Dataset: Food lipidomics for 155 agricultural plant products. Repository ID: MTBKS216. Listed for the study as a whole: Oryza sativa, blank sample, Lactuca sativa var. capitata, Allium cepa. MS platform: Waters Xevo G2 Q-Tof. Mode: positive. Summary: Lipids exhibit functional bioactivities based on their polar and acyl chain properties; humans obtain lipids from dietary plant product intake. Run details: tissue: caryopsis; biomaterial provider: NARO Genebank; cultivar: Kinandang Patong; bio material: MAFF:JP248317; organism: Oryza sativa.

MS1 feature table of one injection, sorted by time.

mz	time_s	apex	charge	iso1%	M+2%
165.096	808	6.5e2	-	-	-
171.101	808	1.0e3	-	-	-
302.196	808	7.9e2	-	-	-
223.098	808	6.1e2	-	-	-
262.160	809	8.8e2	-	-	-
288.181	809	8.6e2	-	-	-
251.182	809	7.0e2	-	-	-
244.160	809	8.0e2	-	-	-
255.157	809	1.2e3	-	-	-
151.095	809	8.5e2	-	-	-
318.188	809	8.0e2	-	-	-
215.130	809	7.1e2	-	-	-
253.145	809	1.1e3	-	-	-
197.117	809	1.0e3	-	-	-
185.120	809	9.4e2	-	-	-
241.143	809	9.1e2	-	-	-
391.291	809	7.6e2	-	-	-
187.094	810	8.5e2	-	-	-
274.162	810	7.6e2	-	-	-
165.091	810	6.8e2	-	-	-
246.176	810	6.0e2	-	-	-
269.140	810	7.6e2	-	-	-
272.151	810	6.0e2	-	-	-
172.154	810	5.9e2	-	-	-
251.123	810	5.9e2	-	-	-
185.082	810	8.2e2	-	-	-
271.159	810	6.4e2	-	-	-
139.076	810	5.9e2	-	-	-
171.146	810	9.3e2	-	-	-
195.104	811	8.5e2	-	-	-
195.137	811	1.4e3	-	-	-
288.181	811	1.1e3	-	-	-
302.191	811	9.8e2	-	-	-
244.155	811	9.2e2	-	-	-
223.132	811	8.3e2	-	-	-
225.150	811	7.5e2	-	-	-
105.951	811	6.8e2	-	-	-
246.134	812	7.9e2	-	-	-
255.161	812	9.5e2	-	-	-
179.107	812	7.0e2	-	-	-
227.094	812	6.1e2	-	-	-
170.130	812	1.6e3	-	-	-
213.151	812	7.0e2	-	-	-
209.118	813	1.0e3	-	-	-
182.190	813	7.4e2	-	-	-
241.108	813	6.7e2	-	-	-
218.138	813	6.2e2	-	-	-
228.202	813	1.0e3	-	-	-
257.140	813	8.8e2	-	-	-
244.152	813	8.3e2	-	-	-
137.097	813	6.9e2	-	-	-
185.116	813	9.7e2	-	-	-
245.139	813	8.8e2	-	-	-
211.095	813	8.5e2	-	-	-
211.098	814	1.0e3	-	-	-
269.176	814	9.3e2	-	-	-
111.080	814	5.9e2	-	-	-
211.134	814	2.0e3	-	-	-
228.197	814	1.3e3	-	-	-
229.144	814	1.1e3	-	-	-
262.166	814	8.3e2	-	-	-
185.080	814	8.1e2	-	-	-
255.122	814	7.3e2	-	-	-
215.129	814	6.0e2	-	-	-
255.195	814	5.9e2	-	-	-
223.134	814	8.6e2	-	-	-
253.186	814	7.7e2	-	-	-
225.111	814	1.3e3	-	-	-
251.183	814	8.1e2	-	-	-
187.101	814	7.7e2	-	-	-
157.087	815	1.3e3	-	-	-
195.135	815	1.1e3	-	-	-
288.185	815	8.2e2	-	-	-
251.127	815	5.9e2	-	-	-
129.102	815	1.3e3	-	-	-
185.121	815	7.7e2	-	-	-
246.137	815	6.9e2	-	-	-
190.959	815	1.2e3	-	-	-
155.071	815	9.3e2	-	-	-
119.088	815	7.0e2	-	-	-
121.101	815	6.9e2	-	-	-
237.142	815	6.4e2	-	-	-
139.048	816	1.1e3	-	-	-
155.106	816	1.0e3	-	-	-
241.147	816	8.7e2	-	-	-
246.172	816	7.3e2	-	-	-
272.153	816	6.8e2	-	-	-
115.082	816	6.6e2	-	-	-
253.179	816	6.4e2	-	-	-
260.149	816	1.1e3	-	-	-
244.150	816	1.1e3	-	-	-
251.179	816	8.1e2	-	-	-
195.101	816	7.3e2	-	-	-
251.127	816	1.3e3	-	-	-
269.140	816	1.0e3	-	-	-
185.084	816	7.7e2	-	-	-
243.120	816	6.9e2	-	-	-
283.158	816	6.7e2	-	-	-
239.156	816	6.4e2	-	-	-
169.121	817	8.8e2	-	-	-
276.144	817	7.8e2	-	-	-
213.146	817	7.2e2	-	-	-
187.097	817	6.3e2	-	-	-
267.159	817	6.1e2	-	-	-
260.154	817	1.2e3	-	-	-
271.158	817	8.5e2	-	-	-
187.127	817	8.0e2	-	-	-
255.126	817	6.9e2	-	-	-
255.162	818	1.5e3	-	-	-
251.165	818	1.3e3	-	-	-
262.163	818	1.1e3	-	-	-
274.165	818	9.9e2	-	-	-
101.061	818	8.9e2	-	-	-
251.186	818	9.1e2	-	-	-
302.199	818	6.1e2	-	-	-
105.955	818	5.9e2	-	-	-
258.147	818	8.0e2	-	-	-
293.171	818	6.7e2	-	-	-
304.176	818	6.5e2	-	-	-
213.113	819	1.3e3	-	-	-
209.121	819	7.6e2	-	-	-
139.076	819	7.4e2	-	-	-
181.082	819	7.3e2	-	-	-
271.152	819	7.1e2	-	-	-
253.143	819	8.7e2	-	-	-
130.160	819	6.3e2	-	-	-
391.275	819	6.1e2	-	-	-
171.145	819	1.0e3	-	-	-
215.128	819	8.2e2	-	-	-
246.175	819	1.1e3	-	-	-
244.156	819	1.1e3	-	-	-
239.129	819	8.8e2	-	-	-
195.125	819	7.1e2	-	-	-
127.076	819	7.0e2	-	-	-
255.159	820	1.4e3	1	20	-
103.956	820	1.4e3	-	-	-
245.140	820	1.2e3	-	-	-
241.151	820	7.3e2	-	-	-
283.161	820	6.0e2	-	-	-
155.071	820	6.4e2	-	-	-
269.137	820	1.3e3	-	-	-
169.124	820	6.3e2	-	-	-
187.094	820	6.1e2	-	-	-
260.150	820	1.1e3	-	-	-
193.140	820	9.6e2	-	-	-
267.151	820	8.9e2	-	-	-
185.124	820	6.9e2	-	-	-
276.178	820	6.9e2	-	-	-
228.199	821	1.1e3	-	-	-
157.086	821	1.1e3	-	-	-
197.151	821	7.4e2	-	-	-
111.082	821	7.2e2	-	-	-
188.959	821	1.6e3	-	-	-
279.158	821	6.4e2	-	-	-
209.118	821	8.6e2	-	-	-
139.074	821	7.8e2	-	-	-
281.138	821	6.4e2	-	-	-
288.179	821	1.9e3	-	-	-
195.121	821	7.1e2	-	-	-
244.151	822	1.5e3	-	-	-
251.188	822	1.3e3	-	-	-
139.052	822	8.8e2	-	-	-
225.184	822	7.6e2	-	-	-
271.193	822	7.1e2	-	-	-
137.095	822	6.0e2	-	-	-
201.114	822	1.0e3	-	-	-
255.122	822	8.6e2	-	-	-
129.103	822	7.6e2	-	-	-
199.100	822	5.9e2	-	-	-
190.957	822	1.3e3	-	-	-
304.176	822	9.2e2	-	-	-
171.151	822	9.1e2	-	-	-
289.179	822	7.9e2	-	-	-
179.105	822	6.2e2	-	-	-
205.118	822	6.1e2	-	-	-
246.172	823	1.1e3	-	-	-
211.097	823	9.6e2	-	-	-
274.165	823	8.7e2	-	-	-
255.198	823	7.0e2	-	-	-
218.139	823	6.4e2	-	-	-
225.112	823	1.1e3	-	-	-
149.931	823	1.9e3	-	-	-
262.161	823	7.9e2	-	-	-
239.127	824	6.4e2	-	-	-
256.160	824	9.0e2	-	-	-
251.183	824	8.5e2	-	-	-
243.124	824	8.0e2	-	-	-
269.141	824	8.7e2	-	-	-
271.152	824	7.4e2	-	-	-
185.117	824	1.2e3	-	-	-
244.155	824	9.2e2	-	-	-
181.088	824	6.5e2	-	-	-
209.122	824	6.3e2	-	-	-
215.130	824	6.2e2	-	-	-
228.198	825	1.8e3	-	-	-
155.108	825	1.2e3	-	-	-
181.122	825	9.8e2	-	-	-
262.167	825	7.5e2	-	-	-
139.076	825	7.4e2	-	-	-
197.117	826	9.5e2	-	-	-
288.180	826	9.0e2	-	-	-
318.192	826	8.8e2	-	-	-
167.104	826	9.4e2	-	-	-
155.110	826	9.1e2	-	-	-
157.088	826	8.4e2	-	-	-
269.175	826	6.4e2	-	-	-
267.149	826	1.3e3	-	-	-
193.126	826	8.6e2	-	-	-
251.180	826	8.4e2	-	-	-
253.179	826	9.0e2	-	-	-
235.135	826	7.1e2	-	-	-
245.138	827	9.2e2	-	-	-
115.076	827	8.8e2	-	-	-
241.144	827	8.3e2	-	-	-
239.125	827	9.6e2	-	-	-
255.156	827	9.3e2	-	-	-
195.139	827	8.6e2	-	-	-
155.107	827	1.4e3	-	-	-
111.082	827	9.4e2	-	-	-
271.155	827	9.3e2	-	-	-
237.151	827	8.2e2	-	-	-
279.158	827	6.6e2	-	-	-
243.124	827	1.2e3	-	-	-
179.110	827	7.1e2	-	-	-
244.154	828	8.5e2	-	-	-
272.155	828	6.8e2	-	-	-
165.091	828	6.7e2	-	-	-
190.960	828	1.3e3	-	-	-
185.081	828	8.6e2	-	-	-
255.121	828	7.6e2	-	-	-
213.150	828	7.4e2	-	-	-
101.060	828	6.3e2	-	-	-
255.199	828	6.1e2	-	-	-
157.087	828	1.1e3	-	-	-
173.088	828	9.9e2	-	-	-
245.140	828	9.1e2	-	-	-
304.175	828	7.1e2	-	-	-
164.958	828	6.0e2	-	-	-
253.142	828	1.3e3	-	-	-
273.166	828	6.3e2	-	-	-
141.096	828	6.0e2	-	-	-
187.102	829	1.1e3	-	-	-
211.097	829	9.7e2	-	-	-
171.149	829	1.2e3	-	-	-
213.113	829	1.2e3	-	-	-
251.129	829	7.6e2	-	-	-
227.202	829	7.3e2	-	-	-
139.075	829	6.1e2	-	-	-
241.139	829	9.0e2	-	-	-
246.172	830	8.7e2	-	-	-
253.146	830	7.5e2	-	-	-
169.127	830	6.1e2	-	-	-
255.200	830	6.0e2	-	-	-
213.151	830	9.5e2	-	-	-
223.133	830	8.7e2	-	-	-
288.184	830	7.7e2	-	-	-
267.158	830	8.5e2	-	-	-
239.126	830	8.4e2	-	-	-
225.144	830	8.3e2	-	-	-
188.961	831	1.4e3	-	-	-
179.106	831	1.1e3	-	-	-
391.287	831	8.2e2	-	-	-
130.160	831	6.6e2	-	-	-
255.156	831	1.1e3	-	-	-
274.163	831	1.0e3	-	-	-
129.104	831	8.7e2	-	-	-
201.115	831	6.9e2	-	-	-
229.149	831	1.2e3	-	-	-
267.126	831	8.9e2	-	-	-
123.081	831	1.4e3	-	-	-
334.187	831	8.2e2	-	-	-
262.167	831	7.5e2	-	-	-
165.091	831	7.4e2	-	-	-
197.112	831	7.3e2	-	-	-
239.163	831	6.8e2	-	-	-
199.107	831	5.9e2	-	-	-
260.148	832	1.6e3	-	-	-
225.113	832	1.1e3	-	-	-
267.151	832	1.0e3	-	-	-
285.171	832	6.6e2	-	-	-
155.975	832	5.9e2	-	-	-
127.075	832	7.0e2	-	-	-
257.140	832	6.1e2	-	-	-
193.122	832	5.9e2	-	-	-
228.197	833	1.5e3	-	-	-
225.149	833	9.4e2	-	-	-
229.107	833	8.4e2	-	-	-
209.118	833	1.5e3	-	-	-
228.192	834	1.4e3	-	-	-
255.163	834	1.2e3	-	-	-
241.144	834	9.8e2	-	-	-
255.195	834	9.1e2	-	-	-
187.134	834	6.0e2	-	-	-
274.161	834	8.5e2	-	-	-
258.124	834	8.2e2	-	-	-
195.119	834	6.7e2	-	-	-
149.024	834	6.1e2	-	-	-
170.129	834	1.6e3	-	-	-
187.095	834	6.9e2	-	-	-
141.092	834	1.0e3	-	-	-
255.122	834	6.7e2	-	-	-
181.088	834	6.2e2	-	-	-
245.139	835	6.8e2	-	-	-
237.148	835	6.3e2	-	-	-
155.070	835	6.2e2	-	-	-
274.166	835	7.2e2	-	-	-
267.151	835	6.5e2	-	-	-
253.147	835	6.4e2	-	-	-
193.145	835	5.9e2	-	-	-
169.123	836	6.7e2	-	-	-
165.093	836	6.4e2	-	-	-
288.181	836	1.1e3	-	-	-
239.167	836	6.5e2	-	-	-
251.127	836	8.3e2	-	-	-
187.100	836	8.3e2	-	-	-
201.112	837	1.3e3	-	-	-
267.159	837	9.0e2	-	-	-
185.081	837	7.5e2	-	-	-
241.105	837	6.8e2	-	-	-
171.103	837	1.1e3	-	-	-
262.165	837	9.1e2	-	-	-
223.132	837	6.5e2	-	-	-
225.112	837	1.5e3	-	-	-
119.090	837	1.2e3	-	-	-
228.194	837	9.7e2	-	-	-
246.171	837	9.3e2	-	-	-
211.097	837	8.3e2	-	-	-
220.123	838	1.1e3	-	-	-
241.144	838	7.3e2	-	-	-
181.120	838	7.2e2	-	-	-
105.953	838	5.9e2	-	-	-
139.076	838	1.0e3	-	-	-
237.148	838	7.6e2	-	-	-
197.153	838	7.5e2	-	-	-
235.136	838	7.9e2	-	-	-
245.136	838	7.5e2	-	-	-
188.958	838	1.6e3	-	-	-
197.117	838	1.0e3	-	-	-
193.141	838	7.0e2	-	-	-
257.140	838	6.2e2	-	-	-
139.050	839	1.1e3	-	-	-
269.139	839	8.7e2	-	-	-
179.109	839	7.6e2	-	-	-
229.141	839	2.0e3	-	-	-
241.181	839	8.4e2	-	-	-
283.153	839	6.3e2	-	-	-
239.166	839	6.1e2	-	-	-
170.088	839	6.0e2	-	-	-
151.098	839	1.5e3	-	-	-
260.152	839	1.2e3	-	-	-
244.159	839	7.0e2	-	-	-
185.119	839	1.1e3	-	-	-
255.197	840	6.6e2	-	-	-
288.186	840	9.4e2	-	-	-
271.157	840	8.5e2	-	-	-
241.143	840	7.0e2	-	-	-
171.066	840	6.9e2	-	-	-
311.189	840	6.1e2	-	-	-
267.159	840	1.1e3	-	-	-
103.956	840	1.1e3	-	-	-
225.144	840	6.1e2	-	-	-
239.126	840	1.2e3	-	-	-
105.951	840	7.0e2	-	-	-
227.166	841	8.0e2	-	-	-
165.090	841	6.2e2	-	-	-
274.170	841	7.8e2	-	-	-
318.189	841	6.1e2	-	-	-
181.123	841	6.0e2	-	-	-
228.196	841	1.1e3	-	-	-
269.170	841	1.0e3	-	-	-
111.082	841	7.5e2	-	-	-
211.102	841	6.8e2	-	-	-
251.123	842	7.7e2	-	-	-
300.183	842	6.9e2	-	-	-
279.162	842	1.1e3	-	-	-
225.149	842	6.3e2	-	-	-
255.162	842	1.1e3	-	-	-
113.060	842	7.8e2	-	-	-
251.157	842	7.8e2	-	-	-
179.107	842	7.2e2	-	-	-
245.136	842	6.1e2	-	-	-
267.156	842	9.8e2	1	23	-
171.153	842	8.7e2	-	-	-
260.147	843	1.0e3	-	-	-
211.091	843	7.2e2	-	-	-
253.180	843	6.9e2	-	-	-
181.125	843	6.8e2	-	-	-
169.085	843	2.0e3	-	-	-
209.118	843	1.3e3	-	-	-
157.087	843	1.3e3	-	-	-
225.108	843	8.6e2	-	-	-
318.195	843	6.3e2	-	-	-
101.057	843	5.9e2	-	-	-
285.171	843	7.2e2	-	-	-
244.152	844	9.9e2	-	-	-
271.152	844	8.1e2	-	-	-
195.137	844	8.3e2	-	-	-
246.176	844	6.8e2	-	-	-
251.179	844	1.4e3	-	-	-
269.168	844	8.3e2	-	-	-
